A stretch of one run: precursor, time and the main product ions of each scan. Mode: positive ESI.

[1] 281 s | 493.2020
m/z  rel_int
98.0606  5
174.1502  6
196.1164  6
199.0770  6
246.1948  5
252.1432  6
263.1157  6
315.0446  5
329.0534  8
331.0811  100
331.0968  39
332.0840  26
337.2058  6
337.2163  7
391.1004  11
402.2379  5
416.1846  5
433.2980  6
435.2227  20
436.2250  6
447.2441  6
476.1614  5

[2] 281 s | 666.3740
m/z  rel_int
89.0620  56
103.0390  80
121.0858  11
131.0691  16
133.0875  100
146.0679  26
147.0637  16
147.0711  15
175.0988  21
177.1136  53
191.0906  12
220.1442  14
221.1423  12
221.1516  16
235.1156  17
265.1190  48
266.1205  11
279.1465  10
485.2505  12
649.3661  30
650.3710  12
666.3825  42

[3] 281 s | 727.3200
m/z  rel_int
129.1030  4
411.2249  19
564.2823  4
655.3536  5
665.3306  20
666.3352  8
683.3386  100
684.3419  39
727.3305  24

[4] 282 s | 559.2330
m/z  rel_int
118.0701  18
118.0864  17
120.0841  33
146.0609  100
147.0626  37
147.1161  16
173.0905  19
222.1815  33
222.1915  21
240.1913  14
240.1997  21
244.0658  13
250.1844  14
268.1916  63
274.1581  39
275.1436  21
292.1643  46
292.1745  41
406.2162  12
441.2079  14
531.2542  30
541.3481  12

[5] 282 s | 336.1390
m/z  rel_int
91.0564  19
120.0816  100
130.0735  13
133.0971  18
133.1038  12
135.0878  24
145.0248  14
146.0631  19
146.1010  24
151.1104  13
162.1027  12
165.0671  14
205.1259  13
210.0713  14
217.1140  15
219.0735  20
227.1859  16
229.0553  14
273.2099  12
275.1344  17
276.1641  20
284.1316  12

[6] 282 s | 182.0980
m/z  rel_int
59.9314  6
67.0526  6
77.0440  14
81.0682  5
82.0526  16
91.0544  5
94.0638  11
97.9703  5
100.9306  6
108.0571  6
109.0636  100
110.0676  7
119.0634  6
122.0661  9
122.0728  27
122.0808  6
128.0578  5
136.0888  31
140.0702  6
141.0514  6
167.0727  8
168.0687  9

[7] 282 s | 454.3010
m/z  rel_int
108.0631  6
110.0743  5
120.0841  6
156.0728  7
199.1479  6
200.0944  7
200.1281  6
207.1416  11
214.1420  20
214.1529  8
240.1059  7
241.1913  100
242.1974  13
247.1406  6
248.1552  6
293.1353  22
293.1468  8
327.0540  9
334.2030  6
335.1369  12
364.1596  6
410.1719  6

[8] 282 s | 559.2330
m/z  rel_int
118.0874  20
146.0617  100
147.1121  10
173.0885  13
173.0997  10
222.1780  9
222.1884  43
240.1969  24
250.1777  12
268.1906  41
274.1521  15
274.1691  7
275.1396  9
292.1668  55
384.2791  8
430.7855  10
489.7621  8
531.2435  7
531.2734  17
541.1578  7
541.3373  9
541.3729  11

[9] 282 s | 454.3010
m/z  rel_int
70.0679  20
83.0899  11
96.0450  14
130.0641  11
157.0836  13
160.1198  13
162.1213  10
196.1394  23
203.0580  11
209.1637  12
229.1654  14
234.2048  12
241.1918  100
247.1141  12
250.1248  13
251.1376  15
293.1336  59
303.0712  14
323.1960  13
373.2314  11
437.2116  11
438.2663  19

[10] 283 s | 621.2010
m/z  rel_int
146.0605  9
279.1940  8
305.0991  15
305.1140  13
358.1468  8
414.1435  12
452.1994  8
458.1480  16
458.1620  17
459.2198  8
477.1817  11
521.1974  100
521.2203  28
563.3254  9
575.3668  9
577.1808  8
577.1984  8
593.2202  32
594.2286  14
603.1998  8
603.7205  9

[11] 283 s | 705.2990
m/z  rel_int
221.0685  11
247.1123  13
322.2090  19
353.1964  11
379.2020  100
458.2055  10
524.2348  12
525.2405  12
536.2934  12
591.7358  10
670.2315  12
687.3018  33
688.3003  27

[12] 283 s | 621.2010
m/z  rel_int
97.0319  11
133.0906  12
138.0938  14
220.1436  11
221.0619  12
311.1821  10
319.1314  10
356.2867  22
371.1722  10
450.1567  11
521.2015  100
521.2242  18
522.2007  42
522.2250  36
550.3051  12
571.6664  16
593.2092  16
593.2343  21
600.8235  12
603.2078  12
604.3151  13
613.2644  10

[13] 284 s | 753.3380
m/z  rel_int
425.2124  6
681.9692  4
690.8267  8
709.4349  4
735.3367  100
735.3871  18
736.3221  14
736.3461  36
753.3488  27

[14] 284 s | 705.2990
m/z  rel_int
145.0641  74
311.1738  45
336.2830  47
359.1894  39
379.1917  83
421.7134  75
454.2948  65
513.1809  42
525.2443  48
538.2238  40
547.1884  42
558.4553  60
560.2397  61
561.1934  53
593.7621  65
621.0681  73
631.1887  48
646.2288  45
660.2990  100
662.3774  44
687.3146  64
688.2829  43

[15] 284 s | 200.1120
m/z  rel_int
154.0677  6
156.0820  9
157.0889  14
172.0753  7
184.1119  100
185.1190  74

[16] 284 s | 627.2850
m/z  rel_int
120.0824  24
208.1322  12
208.1467  15
221.0938  100
222.0950  13
226.1464  9
428.2253  9
446.2313  10
627.2894  5

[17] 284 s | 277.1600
m/z  rel_int
95.0233  23
95.0293  12
108.0787  9
113.0394  5
133.1024  4
135.0937  14
136.1037  4
177.1021  100
178.1022  8
178.1093  5
195.1171  13
201.0492  8
245.1114  6

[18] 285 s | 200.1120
m/z  rel_int
154.0661  7
156.0811  10
157.0880  11
172.0748  5
184.1126  100
185.1198  63
186.1239  4

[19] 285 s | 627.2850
m/z  rel_int
114.0889  5
120.0807  30
121.0854  5
146.0569  12
208.1279  10
208.1364  27
221.0927  100
221.1151  5
226.1431  8
275.2048  5
313.1774  5
348.1622  7
410.2101  5
428.2173  14
446.2411  13
446.2692  5
464.2159  6
481.3773  5
570.3425  7
610.2929  5
618.2910  6
627.2848  13

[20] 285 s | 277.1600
m/z  rel_int
91.0562  6
95.0262  19
95.0647  5
107.0558  4
108.0784  9
108.0874  13
122.0972  4
133.0714  4
135.0919  22
145.0973  5
172.0979  5
177.1020  100
177.1113  28
178.1016  5
189.0998  7
195.1085  6
195.1155  14
201.0469  29
233.0305  5
259.1714  5
259.1901  6
262.1224  4

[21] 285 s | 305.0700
m/z  rel_int
91.0532  15
135.0777  11
136.0827  11
143.0846  16
151.0341  12
151.0524  22
159.0999  16
162.0113  11
162.0925  10
178.0672  10
178.1246  10
179.0619  12
186.0984  10
187.1311  10
205.1394  17
217.0873  12
223.0963  12
247.0574  23
259.1873  10
270.1965  10
288.1738  12
288.2006  100

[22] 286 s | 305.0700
m/z  rel_int
92.0629  36
99.0783  30
116.0608  31
132.0789  33
136.0773  85
138.1295  30
151.0361  53
157.1065  28
174.0768  35
179.0703  45
180.1381  28
187.1178  41
205.1333  30
223.0931  35
223.1434  70
233.1094  32
233.1254  41
244.1697  28
277.1183  31
288.1872  33
288.2001  100
290.0861  30

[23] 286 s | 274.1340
m/z  rel_int
83.0853  17
98.0215  100
98.0301  15
105.0313  15
116.0342  82
131.0940  24
134.1041  16
141.0710  17
143.0468  16
152.1040  16
174.0927  21
176.0680  18
180.1043  16
187.1077  14
192.1445  14
193.0984  29
197.1351  14
198.1131  23
205.0576  16
210.1848  15
216.1308  16
247.1214  18

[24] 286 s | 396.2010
m/z  rel_int
114.0918  21
133.1118  19
140.1031  21
162.0589  37
162.0690  30
165.1023  46
219.1768  49
220.1702  31
220.1857  34
220.2025  24
227.1174  19
235.1405  52
242.1278  19
245.1342  25
247.1802  38
248.1888  54
272.1342  37
272.1462  37
314.1540  100
335.6766  23
354.2184  68
379.1968  19

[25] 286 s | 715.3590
m/z  rel_int
177.0839  74
499.1748  61
526.8050  100
617.2462  62

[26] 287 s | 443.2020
m/z  rel_int
99.0487  11
114.0907  22
133.1073  11
146.1201  12
169.1078  11
174.1522  19
191.0631  11
205.1263  10
244.7771  11
316.1349  18
322.2497  11
338.2254  14
385.1638  13
385.1873  92
385.2070  17
408.2585  26
408.2769  14
425.2139  100
425.2607  16
426.2231  15
426.2967  11
436.2019  12

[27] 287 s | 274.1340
m/z  rel_int
83.0870  9
98.0265  100
105.0766  9
116.0331  34
116.0377  14
117.0678  9
121.0999  9
122.0814  20
128.0553  11
132.0880  9
139.1190  10
172.0808  17
172.1117  12
173.0558  9
186.0644  10
192.1176  17
198.1208  11
199.0787  12
214.0668  10
228.1774  12
240.1932  12
256.1270  12

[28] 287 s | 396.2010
m/z  rel_int
153.1074  29
162.0530  44
177.1001  25
220.0935  22
220.1732  92
220.1942  25
237.0520  25
247.1819  87
248.1824  23
248.1953  37
251.0742  35
269.0853  32
272.1370  34
272.1514  54
273.1421  30
278.1723  26
282.0800  22
314.1473  77
314.1593  24
339.1528  29
354.2182  100
354.2357  98

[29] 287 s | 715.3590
m/z  rel_int
360.2040  100
542.2537  65
657.3586  46
698.2807  42

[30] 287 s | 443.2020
m/z  rel_int
93.0710  9
100.1127  16
108.0965  8
109.0636  8
135.0759  10
174.1465  15
177.0951  15
187.0966  8
214.1711  10
217.1024  16
217.1114  16
274.1340  11
288.1584  14
342.2364  9
357.2016  12
361.1762  15
367.3229  15
385.1834  76
386.1876  20
396.2715  11
425.2126  100
425.2490  8

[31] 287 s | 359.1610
m/z  rel_int
89.0602  75
106.0801  22
111.0443  23
133.0882  100
174.0717  28
175.1105  35
189.0432  19
191.1125  26
196.0947  22
218.0974  23
228.1414  19
233.0731  66
240.1074  20
246.1629  28
261.0708  26
262.1228  36
271.1341  28
277.1047  29
293.1397  38
315.1587  44
337.1659  77
337.6737  24

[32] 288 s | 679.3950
m/z  rel_int
87.0521  6
89.0614  45
133.0868  100
177.1088  12
177.1186  19
221.1393  5
417.1570  4
500.2440  5

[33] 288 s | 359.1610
m/z  rel_int
89.0615  100
123.1263  14
133.0882  55
133.0964  10
139.0564  13
144.0750  11
174.0773  12
177.1164  31
189.0457  46
189.0560  15
218.0976  29
218.1177  12
233.0697  34
234.0745  16
240.1170  11
246.1612  15
262.1207  15
293.1467  19
315.1568  14
315.6750  15
337.1714  50
337.6707  10

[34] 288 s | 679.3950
m/z  rel_int
87.0500  4
89.0607  61
117.0926  5
131.0679  7
133.0864  100
177.1079  10
177.1160  16
458.7037  4

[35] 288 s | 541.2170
m/z  rel_int
100.1202  44
114.0911  66
210.1496  67
261.0698  53
266.2179  59
283.1809  38
333.7785  46
340.2721  55
341.2621  100
342.2421  39
342.2594  61
411.3036  84
413.3446  37
414.3507  61
460.1465  38
467.8752  35
481.2098  68
513.2729  40
523.2748  37
523.3835  31
523.4146  51
524.3882  53

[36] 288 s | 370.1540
m/z  rel_int
72.0837  13
84.0795  10
111.0389  10
118.0639  21
118.0700  20
118.0746  11
120.0810  15
121.0940  17
123.0449  10
130.0858  19
133.0986  10
134.0662  12
135.0660  11
136.0776  21
140.1176  12
146.0586  100
146.0670  24
165.0545  19
200.1089  17
222.1395  12
245.1413  13
292.1724  11

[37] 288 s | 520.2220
m/z  rel_int
70.0643  81
100.1180  77
110.0730  59
127.0388  71
137.0323  66
140.1493  98
156.0779  83
172.0801  70
207.0928  51
279.1413  76
306.1663  100
347.1920  61
376.1639  57
379.2173  58
423.1889  49
424.2094  51
439.1067  53
439.1633  86
477.3394  63
484.2260  58
502.2447  81
503.2314  56

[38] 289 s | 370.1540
m/z  rel_int
72.0808  12
84.0830  24
91.0600  8
93.0691  8
109.1025  7
118.0643  35
119.0507  11
120.0839  7
123.0473  8
128.0707  7
129.1038  12
130.0884  13
135.0686  20
136.0777  24
146.0600  100
147.1125  11
165.0538  7
173.0933  11
222.1831  12
241.0990  10
245.1286  8
292.1644  10

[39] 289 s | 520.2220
m/z  rel_int
70.0707  49
110.0706  55
135.0904  41
146.0626  63
156.0734  100
192.1727  49
214.1238  53
222.1492  56
227.1870  97
246.0193  42
251.0986  72
270.0456  43
279.1420  41
320.1870  46
378.0691  40
385.1990  42
464.3333  43
466.2343  64
484.2423  41
499.3739  51
503.1475  45
520.2209  52

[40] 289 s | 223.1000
m/z  rel_int
91.0568  40
93.0698  54
94.0698  46
97.9646  39
97.9688  100
98.1052  40
108.0672  40
108.0856  49
113.0775  79
119.0875  99
120.0886  64
121.0827  36
128.0644  62
135.1198  50
141.0602  40
141.0738  51
141.9304  42
178.0025  37
181.0859  37
208.1101  42
208.1188  44
209.1236  81

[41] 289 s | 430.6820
m/z  rel_int
91.0541  19
105.0688  23
107.0837  20
107.0884  22
123.0488  34
130.0878  25
136.0758  71
146.0578  100
146.0670  90
147.1088  19
149.0974  64
150.1001  25
165.0537  39
167.1107  52
219.1518  21
220.1705  56
238.1797  53
245.1312  23
289.1106  18
303.1866  18
359.7229  19
414.2544  18

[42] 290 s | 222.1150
m/z  rel_int
68.0520  5
80.0499  23
81.0685  5
91.0552  5
91.0598  6
94.0640  10
97.0568  12
112.0764  11
122.0619  5
132.0753  5
140.0726  100
140.1196  6
141.0722  15
141.0782  6
146.1025  6
147.0262  5
151.0530  6
165.0710  5
204.1126  25
205.1754  6
207.0897  7
207.1061  10

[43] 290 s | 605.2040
m/z  rel_int
103.0804  20
116.0877  23
138.0370  18
219.1349  15
233.1435  14
277.1472  18
286.1419  18
292.2760  14
323.1028  15
381.1842  18
384.1939  25
400.7797  14
406.2011  44
442.1705  15
462.2897  28
472.1272  15
577.2101  20
587.2135  100
587.2401  26
588.2212  60
588.3323  13
588.3640  14

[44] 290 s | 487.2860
m/z  rel_int
89.0588  87
89.0645  24
99.0804  18
133.0851  100
158.0334  18
166.1344  20
177.1127  26
177.1252  37
189.0949  20
232.1562  18
239.1505  33
239.1663  18
244.1745  16
254.0892  16
274.1236  15
293.2083  40
311.2013  20
317.1212  17
359.1731  16
427.2585  16
479.3200  19
487.2851  82

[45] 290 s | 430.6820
m/z  rel_int
72.0854  9
91.0558  9
107.0836  15
121.1042  10
127.0988  9
130.0853  12
131.0848  10
136.0813  12
146.0622  100
147.0586  9
147.1111  9
149.0977  12
173.0905  16
219.1557  9
220.1686  24
238.1857  19
245.1286  14
275.1429  11
282.1891  8
289.1048  11
289.1162  12
413.2654  10

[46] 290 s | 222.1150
m/z  rel_int
55.0552  6
55.0590  7
68.0533  6
77.0403  5
80.0509  11
86.0099  6
91.0599  7
94.0600  6
94.0672  16
95.0469  6
108.0817  7
110.0636  9
111.0449  12
112.0488  9
119.0928  8
120.0909  8
122.0591  12
122.0665  16
131.0871  8
140.0717  100
144.0512  9
207.1181  11

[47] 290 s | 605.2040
m/z  rel_int
208.0664  25
208.1228  20
266.1603  21
292.2619  17
318.1408  19
336.1092  20
371.6729  21
401.2035  20
410.3146  22
425.1579  17
431.7851  27
435.7156  27
450.2966  29
482.6568  23
483.2048  24
502.6764  17
519.7882  32
556.3255  18
559.2196  33
587.2166  100
588.2113  29
588.3531  19

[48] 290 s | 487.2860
m/z  rel_int
87.0466  7
89.0565  29
89.0630  19
133.0859  100
133.0921  32
135.1229  8
139.1149  8
143.1075  7
166.1368  9
177.0963  16
177.1165  8
186.0456  14
211.1278  10
216.1272  9
242.1023  7
242.1594  7
311.2168  7
385.1073  8
386.2742  15
416.1716  8
469.1786  8
470.2630  13

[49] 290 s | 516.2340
m/z  rel_int
84.0807  97
84.0870  20
99.0569  32
120.0805  38
144.0999  53
144.1084  41
148.0753  9
156.0726  11
191.1173  29
191.1271  15
215.1122  10
217.0930  18
217.1029  16
230.1217  12
262.1904  9
270.1331  23
288.1437  100
288.1640  14
289.1467  10
336.2529  9
396.8129  15
457.2636  10

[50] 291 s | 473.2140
m/z  rel_int
91.0589  5
118.0658  15
146.0606  100
147.1134  14
147.1280  4
173.0916  8
174.1535  10
203.0837  4
235.1592  7
292.1662  14
341.1942  9
426.1451  5
456.2747  6

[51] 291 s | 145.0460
m/z  rel_int
90.0442  5
91.0554  79
105.0708  6
115.0518  4
117.0540  11
117.0617  17
118.0659  100
119.0707  9
128.0635  6

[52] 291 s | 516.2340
m/z  rel_int
84.0791  27
84.0844  32
99.0576  29
120.0624  16
120.0794  66
144.1009  100
146.0549  16
146.0977  19
191.1130  30
191.1247  24
217.0914  26
217.1045  34
238.1114  28
247.1068  27
253.1581  20
265.1251  17
270.1292  43
288.1458  81
288.1643  18
336.1618  47
457.2505  15
516.2284  18

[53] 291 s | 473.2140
m/z  rel_int
84.0821  10
85.0840  13
103.0585  9
120.0791  8
120.0855  10
146.0602  100
147.0635  12
147.1104  21
167.1080  8
173.0916  27
174.0945  9
209.1199  8
244.1377  8
245.0842  10
253.1095  8
254.1161  8
307.1687  10
341.2016  13
429.9916  11
444.2494  11
455.3050  17
456.0894  11

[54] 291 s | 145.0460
m/z  rel_int
91.0550  100
92.0619  6
103.0540  5
115.0546  8
116.0569  5
117.0595  30
118.0656  65
118.0746  20
119.0703  12
128.0523  6
130.0651  5

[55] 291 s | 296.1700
m/z  rel_int
199.0968  8
214.0870  36
214.1237  100
215.0915  5
215.1254  16

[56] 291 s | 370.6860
m/z  rel_int
72.0814  11
84.0806  13
91.0537  10
118.0638  19
120.0866  7
123.0448  11
130.0870  15
131.0563  10
133.1012  9
135.0722  12
136.0709  9
136.0781  10
146.0613  100
147.0614  11
147.1141  9
173.0851  7
173.0976  9
222.1823  16
222.1958  9
241.0973  15
245.1275  11
297.0931  10

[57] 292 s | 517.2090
m/z  rel_int
99.0550  45
102.0542  15
120.0644  32
120.0796  100
133.0857  20
133.0956  17
144.1068  20
184.0709  16
191.1153  66
200.0659  20
217.0971  80
217.1080  19
218.1001  16
238.1058  20
238.1155  20
265.1154  30
336.1564  24
457.2471  19
464.2911  15
483.2983  16
499.2610  18
517.2084  25

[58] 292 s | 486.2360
m/z  rel_int
89.0596  14
89.0645  11
99.0836  7
103.0578  12
120.0796  100
133.1035  9
146.0555  10
146.0624  28
177.1051  8
194.1500  26
194.1589  24
211.1339  10
222.1472  28
247.1082  62
265.1263  13
290.1486  8
302.7421  9
327.2431  9
353.1678  8
468.2456  8
469.2266  10
469.2921  12

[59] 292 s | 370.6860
m/z  rel_int
72.0805  20
84.0821  11
118.0638  41
118.0739  30
119.0494  17
131.0495  25
135.0699  24
136.0741  16
137.0832  14
146.0611  100
147.1104  10
149.1010  14
165.0608  14
173.0898  17
192.1200  13
200.1022  11
222.1860  25
241.0968  32
260.0908  11
282.1268  12
353.1512  19
354.2206  14

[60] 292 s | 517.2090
m/z  rel_int
84.0814  24
99.0545  18
99.0619  17
103.0394  17
120.0611  14
120.0666  35
120.0800  43
121.0871  20
133.0841  13
144.1082  19
146.0643  21
146.1051  33
162.0961  15
174.0613  15
191.1186  100
217.0953  40
217.1044  23
238.1078  18
247.1102  23
265.1319  20
444.1357  14
502.7472  16

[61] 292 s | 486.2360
m/z  rel_int
89.0618  11
99.0800  14
103.0546  11
118.0673  11
120.0836  100
121.0882  14
133.0858  24
133.0994  17
146.0577  41
151.1141  11
155.1062  10
172.1359  12
177.1038  16
194.1546  48
195.1610  10
201.1067  20
222.1422  9
222.1571  12
247.1088  68
293.2075  11
338.1245  11
486.2393  26

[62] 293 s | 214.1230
m/z  rel_int
79.0573  5
117.0830  6
129.0691  6
141.0677  7
145.0927  5
168.0815  5
171.1050  6
173.1036  4
186.1310  8
198.1255  16
198.1372  9
199.1334  100
199.1419  59
200.1403  25

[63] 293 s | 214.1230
m/z  rel_int
83.0849  5
132.0781  5
143.0630  5
198.1293  7
198.1378  11
199.1347  100
199.1458  23

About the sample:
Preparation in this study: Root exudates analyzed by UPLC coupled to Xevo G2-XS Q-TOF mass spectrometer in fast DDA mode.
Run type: pooled QC
Project: CoverCrop RootExudates LCMS/MS DDA
MassIVE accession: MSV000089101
